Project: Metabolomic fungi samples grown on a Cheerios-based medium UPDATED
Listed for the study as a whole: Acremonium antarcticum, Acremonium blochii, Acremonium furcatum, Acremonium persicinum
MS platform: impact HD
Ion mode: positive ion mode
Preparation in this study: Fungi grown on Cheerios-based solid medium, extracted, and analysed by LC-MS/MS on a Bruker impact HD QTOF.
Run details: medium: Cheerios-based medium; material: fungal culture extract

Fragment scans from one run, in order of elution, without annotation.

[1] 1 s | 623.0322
mass/charge | height %
269.9341 | 5
289.9423 | 5
331.9556 | 7
351.9589 | 6
393.9713 | 17
413.9727 | 9
415.9726 | 8
455.9871 | 14
475.9925 | 21
477.9874 | 33
540.0038 | 79
541.0071 | 9
558.0153 | 24
623.0320 | 100

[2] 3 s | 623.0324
mass/charge | height %
289.9402 | 6
331.9552 | 14
351.9583 | 6
393.9695 | 16
413.9746 | 12
415.9720 | 13
455.9888 | 17
457.9836 | 6
475.9937 | 18
477.9904 | 35
540.0063 | 91
541.0123 | 10
558.0153 | 28
623.0311 | 100

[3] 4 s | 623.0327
mass/charge | height %
289.9390 | 5
331.9527 | 10
351.9594 | 9
393.9688 | 18
413.9761 | 13
415.9701 | 11
455.9869 | 14
457.9846 | 7
475.9905 | 17
477.9902 | 28
540.0053 | 86
541.0073 | 11
558.0162 | 31
623.0328 | 100

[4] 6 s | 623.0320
mass/charge | height %
289.9433 | 6
331.9532 | 10
351.9619 | 8
393.9709 | 18
413.9741 | 9
415.9700 | 11
455.9864 | 18
475.9954 | 19
477.9880 | 29
540.0066 | 87
541.0072 | 12
558.0157 | 22
559.0209 | 5
623.0315 | 100

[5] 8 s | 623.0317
mass/charge | height %
289.9451 | 5
331.9560 | 8
333.9494 | 4
351.9597 | 10
393.9719 | 18
413.9774 | 9
415.9722 | 10
455.9857 | 13
475.9924 | 18
477.9885 | 29
540.0057 | 85
541.0078 | 10
558.0137 | 26
623.0326 | 100

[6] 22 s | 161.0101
mass/charge | height %
79.0303 | 4
82.0204 | 3
87.9939 | 50
89.9919 | 12
115.0047 | 100
116.0060 | 8
117.0026 | 16
144.0958 | 3

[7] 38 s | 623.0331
mass/charge | height %
289.9430 | 5
331.9550 | 8
351.9617 | 6
393.9704 | 21
413.9770 | 9
415.9735 | 14
455.9848 | 19
457.9850 | 6
475.9944 | 20
477.9892 | 27
540.0057 | 94
541.0085 | 11
558.0199 | 29
623.0326 | 100

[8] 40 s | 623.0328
mass/charge | height %
331.9534 | 8
333.9498 | 5
351.9592 | 8
393.9688 | 18
413.9769 | 9
415.9731 | 11
455.9865 | 18
457.9830 | 5
475.9934 | 16
477.9880 | 30
540.0062 | 86
541.0104 | 12
558.0175 | 25
623.0322 | 100

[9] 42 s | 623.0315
mass/charge | height %
289.9434 | 5
331.9539 | 9
351.9598 | 5
393.9693 | 17
413.9760 | 13
415.9705 | 9
455.9865 | 14
457.9841 | 4
475.9944 | 13
477.9893 | 31
540.0057 | 83
541.0121 | 11
558.0154 | 27
623.0316 | 100

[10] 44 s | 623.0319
mass/charge | height %
125.9906 | 5
331.9539 | 8
351.9601 | 6
393.9697 | 17
413.9746 | 12
415.9729 | 11
455.9865 | 15
457.9822 | 5
475.9930 | 16
477.9874 | 31
540.0053 | 79
541.0120 | 9
558.0162 | 25
623.0325 | 100

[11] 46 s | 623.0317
mass/charge | height %
331.9536 | 8
351.9593 | 7
353.9547 | 4
373.9615 | 5
393.9713 | 17
413.9774 | 9
415.9749 | 7
455.9840 | 15
475.9959 | 17
477.9867 | 31
540.0051 | 75
541.0071 | 12
558.0159 | 21
623.0321 | 100

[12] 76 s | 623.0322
mass/charge | height %
269.9365 | 4
331.9537 | 7
351.9589 | 6
393.9715 | 21
413.9784 | 9
415.9728 | 12
455.9860 | 13
457.9814 | 5
475.9942 | 18
477.9899 | 28
540.0068 | 78
541.0068 | 8
558.0162 | 26
623.0330 | 100

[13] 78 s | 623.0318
mass/charge | height %
289.9403 | 6
331.9562 | 8
351.9570 | 6
393.9688 | 22
413.9761 | 12
415.9732 | 9
455.9882 | 18
457.9806 | 5
475.9928 | 16
477.9887 | 28
540.0052 | 78
541.0101 | 10
558.0161 | 27
623.0316 | 100

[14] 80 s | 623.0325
mass/charge | height %
289.9398 | 6
331.9519 | 11
351.9605 | 7
393.9698 | 17
413.9744 | 13
415.9739 | 13
455.9872 | 18
457.9818 | 7
475.9927 | 19
477.9876 | 37
540.0061 | 99
541.0078 | 8
558.0156 | 32
623.0333 | 100

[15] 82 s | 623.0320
mass/charge | height %
289.9403 | 5
331.9536 | 12
351.9595 | 7
393.9717 | 16
413.9770 | 14
415.9709 | 11
455.9873 | 16
475.9907 | 15
477.9888 | 36
478.9840 | 5
540.0057 | 87
541.0110 | 12
558.0145 | 25
623.0325 | 100

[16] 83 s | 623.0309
mass/charge | height %
291.9387 | 4
331.9534 | 12
351.9613 | 6
393.9692 | 16
413.9778 | 9
415.9726 | 13
455.9886 | 15
457.9865 | 4
475.9920 | 19
477.9880 | 28
540.0052 | 84
541.0094 | 8
558.0143 | 29
623.0316 | 100

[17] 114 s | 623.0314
mass/charge | height %
289.9438 | 6
331.9550 | 9
351.9603 | 7
353.9570 | 5
393.9709 | 16
413.9762 | 12
415.9724 | 10
455.9877 | 16
475.9936 | 22
477.9896 | 30
540.0061 | 78
541.0096 | 11
558.0163 | 35
623.0319 | 100

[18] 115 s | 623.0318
mass/charge | height %
269.9368 | 5
289.9408 | 7
331.9527 | 8
351.9583 | 5
393.9692 | 15
413.9747 | 15
415.9719 | 11
455.9854 | 19
475.9913 | 18
477.9898 | 28
540.0059 | 78
541.0083 | 11
558.0160 | 26
623.0314 | 100

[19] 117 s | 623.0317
mass/charge | height %
289.9420 | 6
331.9557 | 10
351.9613 | 8
393.9717 | 20
413.9771 | 10
415.9727 | 13
455.9877 | 14
457.9825 | 7
475.9958 | 23
477.9894 | 37
540.0066 | 85
541.0094 | 14
558.0155 | 31
623.0312 | 100

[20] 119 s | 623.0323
mass/charge | height %
331.9553 | 8
351.9633 | 5
393.9701 | 19
413.9757 | 9
415.9738 | 11
455.9872 | 12
457.9873 | 5
475.9922 | 18
477.9875 | 27
540.0064 | 80
541.0092 | 12
558.0146 | 28
559.0175 | 5
623.0328 | 100

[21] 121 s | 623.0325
mass/charge | height %
289.9434 | 6
331.9571 | 7
351.9604 | 6
393.9717 | 17
413.9781 | 12
415.9725 | 10
455.9861 | 12
457.9852 | 5
475.9928 | 21
477.9879 | 33
540.0047 | 82
541.0064 | 8
558.0151 | 22
623.0322 | 100

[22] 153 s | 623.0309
mass/charge | height %
331.9522 | 11
351.9613 | 7
393.9708 | 18
413.9761 | 14
415.9706 | 11
455.9845 | 14
457.9817 | 5
475.9917 | 22
477.9874 | 32
478.9920 | 5
540.0049 | 80
541.0060 | 10
558.0181 | 25
623.0307 | 100

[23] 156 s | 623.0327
mass/charge | height %
289.9413 | 5
331.9534 | 10
351.9600 | 7
353.9573 | 5
393.9694 | 20
413.9764 | 14
415.9708 | 16
455.9868 | 12
475.9892 | 20
477.9879 | 29
540.0060 | 84
541.0110 | 8
558.0163 | 30
623.0324 | 100

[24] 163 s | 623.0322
mass/charge | height %
289.9451 | 4
331.9524 | 7
351.9604 | 6
393.9717 | 16
413.9768 | 11
415.9705 | 12
455.9871 | 12
457.9815 | 6
475.9927 | 16
477.9888 | 35
540.0046 | 82
541.0093 | 10
558.0162 | 27
623.0325 | 100

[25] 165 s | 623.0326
mass/charge | height %
289.9430 | 5
331.9531 | 6
351.9605 | 4
353.9570 | 4
393.9709 | 16
413.9761 | 8
415.9746 | 10
455.9881 | 16
475.9921 | 12
477.9887 | 26
540.0038 | 80
541.0088 | 8
558.0153 | 29
623.0311 | 100

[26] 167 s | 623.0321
mass/charge | height %
289.9422 | 5
331.9526 | 9
351.9590 | 6
393.9725 | 16
413.9765 | 10
415.9718 | 9
455.9890 | 18
457.9861 | 5
475.9951 | 16
477.9908 | 32
540.0059 | 78
541.0095 | 12
558.0187 | 21
623.0327 | 100

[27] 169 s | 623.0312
mass/charge | height %
331.9580 | 5
341.1569 | 5
351.9594 | 6
393.9728 | 14
413.9753 | 9
415.9711 | 6
455.9868 | 14
457.9824 | 6
475.9939 | 12
477.9886 | 30
540.0060 | 75
541.0106 | 10
558.0172 | 24
623.0314 | 100

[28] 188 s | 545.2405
mass/charge | height %
132.0790 | 18
177.1018 | 34
215.1171 | 12
243.1114 | 20
245.1279 | 74
246.1312 | 11
247.1441 | 13
257.1274 | 35
258.1308 | 8
273.1227 | 81
274.1274 | 10
275.1386 | 100
276.1414 | 12
308.1470 | 20

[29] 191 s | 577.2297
mass/charge | height %
160.0744 | 9
188.0704 | 13
232.1306 | 6
261.1206 | 5
268.1553 | 8
271.1074 | 28
289.1201 | 12
290.1264 | 7
292.1746 | 7
293.1274 | 5
295.1548 | 4
308.1460 | 100
309.1531 | 16
323.1435 | 5

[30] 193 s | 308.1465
mass/charge | height %
121.0285 | 8
124.0409 | 10
130.0623 | 9
131.0721 | 7
139.0746 | 8
145.1015 | 7
179.0687 | 10
203.1016 | 10
221.1120 | 9
227.1184 | 9
249.1084 | 11
251.1238 | 9
262.1418 | 8
308.1472 | 100
